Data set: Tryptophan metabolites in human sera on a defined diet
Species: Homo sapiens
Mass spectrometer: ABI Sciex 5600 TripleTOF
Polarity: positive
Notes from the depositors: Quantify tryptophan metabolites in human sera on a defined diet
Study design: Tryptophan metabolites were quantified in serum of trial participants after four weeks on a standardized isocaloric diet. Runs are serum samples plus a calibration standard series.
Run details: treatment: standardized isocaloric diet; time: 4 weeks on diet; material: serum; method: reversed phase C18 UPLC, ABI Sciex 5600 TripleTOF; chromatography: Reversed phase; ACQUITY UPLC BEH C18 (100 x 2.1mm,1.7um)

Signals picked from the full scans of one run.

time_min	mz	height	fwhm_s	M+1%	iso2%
0.23	234.009	2.1e2	25	-	-
0.23	369.401	1.7e2	9	-	-
0.23	351.350	1.4e2	9	-	-
0.23	358.243	1.2e2	30	-	-
0.23	213.910	9.0e1	28	-	-
0.23	121.112	7.5e1	23	-	-
0.23	175.056	6.4e1	23	-	-
0.27	189.959	3.2e1	21	-	-
0.31	215.224	7.0e1	11	-	-
0.31	144.973	6.7e1	28	-	-
0.35	165.107	5.8e1	18	-	-
0.35	107.094	4.6e1	23	-	-
0.35	131.963	4.5e1	25	-	-
0.35	117.066	4.4e1	30	-	-
0.42	68.999	4.1e1	25	-	-
0.42	76.045	3.3e1	23	-	-
0.46	234.117	3.1e2	18	-	-
0.46	175.995	3.0e2	11	-	-
0.46	132.078	3.0e2	11	-	-
0.46	464.495	2.7e2	16	-	-
0.46	156.981	2.6e2	32	-	-
0.46	131.128	2.3e2	11	-	-
0.46	191.955	2.2e2	25	-	-
0.46	139.125	1.8e2	18	-	-
0.46	156.118	1.7e2	30	-	-
0.46	117.970	1.4e2	18	-	-
0.46	159.127	1.4e2	14	-	-
0.46	197.983	1.3e2	9	-	-
0.46	86.103	1.2e2	16	-	-
0.46	151.126	1.2e2	18	-	-
0.46	260.969	9.2e1	25	-	-
0.46	111.127	8.0e1	25	-	-
0.46	187.978	7.8e1	21	-	-
0.46	143.097	6.3e1	34	-	-
0.46	116.985	6.2e1	21	-	-
0.50	225.984	1.6e2	25	-	-
0.50	158.132	8.0e1	23	-	-
0.50	202.132	6.7e1	18	-	-
0.50	145.149	5.7e1	14	-	-
0.50	163.128	5.6e1	11	-	-
0.50	143.948	5.6e1	23	-	-
0.50	103.964	5.4e1	21	-	-
0.50	160.112	4.9e1	18	-	-
0.54	124.977	3.7e2	32	-	-
0.54	465.512	3.4e2	23	-	-
0.54	391.337	2.4e2	25	-	-
0.54	381.326	2.1e2	16	-	-
0.54	281.083	1.5e2	11	-	-
0.54	197.150	1.2e2	11	-	-
0.54	245.922	1.2e2	11	-	-
0.54	185.946	1.2e2	18	-	-
0.54	158.170	1.2e2	14	-	-
0.54	151.093	1.0e2	21	-	-
0.54	102.962	9.5e1	16	-	-
0.54	84.003	8.6e1	32	-	-
0.54	130.020	8.0e1	11	-	-
0.54	133.040	7.7e1	23	-	-
0.54	99.957	7.0e1	23	-	-
0.54	184.119	6.4e1	16	-	-
0.54	75.950	5.6e1	21	-	-
0.58	465.502	3.5e2	12	-	-
0.58	384.349	2.7e2	12	-	-
0.58	262.887	2.1e2	28	-	-
0.58	128.079	1.9e2	18	-	-
0.58	341.136	1.9e2	25	-	-
0.58	372.151	1.6e2	16	-	-
0.58	221.177	1.4e2	30	-	-
0.58	113.143	1.3e2	14	-	-
0.58	351.345	1.3e2	18	-	-
0.58	141.178	1.2e2	9	-	-
0.58	163.957	1.0e2	30	-	-
0.58	279.191	8.8e1	21	-	-
0.58	170.099	8.6e1	25	-	-
0.58	160.981	8.3e1	25	-	-
0.58	219.921	7.6e1	12	-	-
0.58	153.071	7.5e1	25	-	-
0.58	108.053	6.5e1	23	-	-
0.58	255.261	6.4e1	11	-	-
0.58	172.114	6.4e1	12	-	-
0.58	122.071	5.5e1	25	-	-
0.58	81.943	4.3e1	21	-	-
0.65	82.020	3.3e2	9	-	-
0.65	67.026	1.5e2	9	-	-
0.65	151.051	7.3e1	14	-	-
0.69	84.087	7.2e2	11	-	-
0.69	116.081	7.1e2	11	-	-
0.69	53.021	4.4e2	9	-	-
0.69	140.083	2.1e2	11	-	-
0.69	70.070	1.8e2	16	-	-
0.69	188.195	1.2e2	9	-	-
0.69	129.113	1.0e2	7	-	-
0.69	184.907	8.5e1	16	-	-
0.69	62.027	8.5e1	9	-	-
0.69	86.999	6.7e1	11	-	-
0.73	288.955	6.4e2	11	-	-
0.73	340.974	3.8e2	9	-	-
0.73	275.924	3.6e2	16	-	-
0.73	189.180	3.1e2	14	-	-
0.73	203.074	3.0e2	11	-	-
0.73	343.922	2.7e2	11	-	-
0.73	225.941	2.4e2	7	-	-
0.73	353.172	2.0e2	7	-	-
0.73	215.079	1.5e2	9	-	-
0.73	168.080	1.1e2	18	-	-
0.73	183.128	1.1e2	21	-	-
0.73	223.193	9.1e1	21	-	-
0.77	476.967	6.3e2	14	-	-
0.77	170.110	5.9e2	18	-	-
0.77	177.079	5.4e2	11	-	-
0.77	424.948	4.4e2	9	-	-
0.77	395.089	4.0e2	18	-	-
0.77	178.077	3.8e2	14	-	-
0.77	169.112	3.2e2	14	-	-
0.77	273.979	2.7e2	9	-	-
0.77	179.109	2.4e2	14	-	-
0.77	235.083	2.3e2	11	-	-
0.77	410.968	2.3e2	9	-	-
0.77	158.483	2.2e2	11	-	-
0.77	351.141	1.7e2	14	-	-
0.77	185.061	1.6e2	14	-	-
0.77	239.117	1.4e2	37	-	-
0.77	233.124	1.3e2	11	-	-
0.77	207.072	1.3e2	11	-	-
0.77	189.154	1.2e2	11	-	-
0.77	331.187	1.2e2	14	-	-
0.77	310.203	1.1e2	11	-	-
0.81	336.056	7.9e2	14	18	-
0.81	335.166	7.8e2	14	-	-
0.81	462.919	7.6e2	9	-	-
0.81	197.122	6.0e2	14	11	-
0.81	393.345	2.7e2	11	-	-
0.81	259.094	2.2e2	11	-	-
0.81	214.080	2.0e2	21	-	-
0.81	393.132	1.6e2	18	-	-
0.81	301.112	1.4e2	14	-	-
0.81	275.194	1.3e2	7	-	-
0.81	350.074	1.3e2	9	-	-
0.81	381.071	1.3e2	9	-	-
0.81	90.703	1.2e2	11	-	-
0.81	196.115	1.1e2	16	-	-
0.81	215.149	1.0e2	21	-	-
0.81	279.164	7.5e1	11	-	-
0.85	463.085	6.4e2	9	-	-
0.85	258.929	6.1e2	11	-	-
0.85	472.049	4.7e2	11	-	-
0.85	226.265	4.6e2	11	-	-
0.85	394.923	3.9e2	11	-	-
0.85	429.605	2.9e2	11	-	-
0.85	389.329	2.4e2	9	-	-
0.85	361.823	2.2e2	11	-	-
0.85	122.936	1.8e2	11	-	-
0.85	371.076	1.4e2	11	-	-
0.85	422.327	1.1e2	7	-	-
0.85	108.958	9.3e1	11	-	-
0.85	190.934	9.3e1	9	-	-
0.88	341.108	1.9e2	11	-	-
0.92	298.088	3.4e2	11	-	-
0.92	364.052	2.7e2	16	-	-
0.96	198.108	7.3e2	14	-	-
1.00	427.147	7.5e2	9	-	-
1.00	127.051	7.4e2	9	-	-
1.00	109.037	2.5e2	9	-	-
1.00	212.128	2.4e2	7	-	-
1.00	344.075	2.3e2	14	-	-
1.04	236.024	7.7e2	7	-	-
1.04	157.112	3.5e2	9	-	-
1.04	204.109	3.2e2	12	-	-
1.04	292.041	2.7e2	9	-	-
1.04	219.048	2.5e2	11	-	-
1.04	194.138	2.2e2	18	-	-
1.04	217.002	1.4e2	16	-	-
1.04	115.048	1.0e2	18	-	-
1.08	234.008	7.6e2	16	20	-
1.08	215.994	4.2e2	11	-	-
1.08	169.114	3.7e2	32	-	-
1.08	69.038	3.2e2	11	-	-
1.08	99.052	2.0e2	25	-	-
1.11	249.136	3.5e2	9	-	-
1.11	341.138	3.3e2	11	-	-
1.11	173.110	3.3e2	9	-	-
1.11	279.125	1.6e2	14	-	-
1.11	215.163	1.2e2	11	-	-
1.11	347.129	7.9e1	16	-	-
1.15	112.965	7.9e2	9	-	-
1.15	56.052	5.0e2	11	-	-
1.15	89.946	5.0e2	9	-	-
1.15	117.945	4.3e2	9	-	-
1.15	102.064	4.1e2	9	-	-
1.15	142.063	3.4e2	9	-	-
1.15	143.971	3.2e2	16	-	-
1.15	352.353	3.1e2	11	-	-
1.15	123.066	2.8e2	7	-	-
1.15	141.972	2.8e2	16	-	-
1.15	97.976	2.5e2	14	-	-
1.15	59.053	2.4e2	25	-	-
1.15	124.976	2.2e2	25	-	-
1.15	128.962	2.1e2	21	-	-
1.15	98.969	2.1e2	7	-	-
1.15	145.944	2.0e2	21	-	-
1.15	114.980	1.8e2	16	-	-
